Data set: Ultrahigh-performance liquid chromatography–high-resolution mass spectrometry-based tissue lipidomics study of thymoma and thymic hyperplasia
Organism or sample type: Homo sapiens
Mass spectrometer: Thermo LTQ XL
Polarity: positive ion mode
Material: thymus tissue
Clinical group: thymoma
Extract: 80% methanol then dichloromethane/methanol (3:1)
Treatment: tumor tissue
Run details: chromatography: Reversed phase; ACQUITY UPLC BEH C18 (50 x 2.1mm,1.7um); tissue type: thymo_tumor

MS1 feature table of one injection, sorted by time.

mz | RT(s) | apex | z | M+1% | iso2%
761.144 | 494 | 1.9e4 | - | - | -
198.379 | 494 | 1.5e4 | - | - | -
294.577 | 494 | 1.2e4 | - | - | -
524.630 | 494 | 1.1e4 | - | - | -
168.910 | 495 | 7.2e4 | - | - | -
760.446 | 495 | 7.2e4 | 3 | 71 | -
760.429 | 495 | 5.7e4 | 2 | 58 | -
761.442 | 495 | 4.7e4 | - | - | -
760.958 | 495 | 2.6e4 | - | - | -
780.059 | 495 | 2.1e4 | - | - | -
763.572 | 495 | 1.6e4 | - | - | -
763.334 | 495 | 1.5e4 | - | - | -
906.591 | 495 | 1.2e4 | - | - | -
198.298 | 495 | 7.4e4 | - | - | -
761.498 | 495 | 7.3e4 | - | - | -
760.382 | 495 | 4.3e4 | 2 | 88 | -
798.539 | 495 | 2.7e4 | 1 | 49 | -
760.991 | 495 | 2.5e4 | - | - | -
760.972 | 495 | 2.5e4 | 3 | 133 | -
760.291 | 495 | 2.5e4 | - | - | -
760.241 | 495 | 2.4e4 | - | - | -
760.222 | 495 | 2.0e4 | - | - | -
315.451 | 495 | 1.6e4 | - | - | -
877.556 | 495 | 1.5e4 | - | - | -
283.839 | 495 | 1.2e4 | - | - | -
168.910 | 496 | 9.8e4 | - | - | -
190.149 | 496 | 8.8e4 | 2 | 15 | -
169.021 | 496 | 6.8e4 | - | - | -
760.350 | 496 | 3.7e4 | 2 | 97 | -
730.539 | 496 | 3.3e4 | - | - | -
763.027 | 496 | 2.4e4 | 1 | 41 | -
761.386 | 496 | 2.3e4 | 3 | 107 | -
761.151 | 496 | 2.1e4 | - | - | -
760.188 | 496 | 2.0e4 | - | - | -
760.172 | 496 | 1.9e4 | - | - | -
766.715 | 496 | 1.7e4 | - | - | -
844.535 | 496 | 1.6e4 | - | - | -
753.074 | 496 | 1.1e4 | - | - | -
190.399 | 497 | 4.4e4 | - | - | -
190.274 | 497 | 3.9e4 | - | - | -
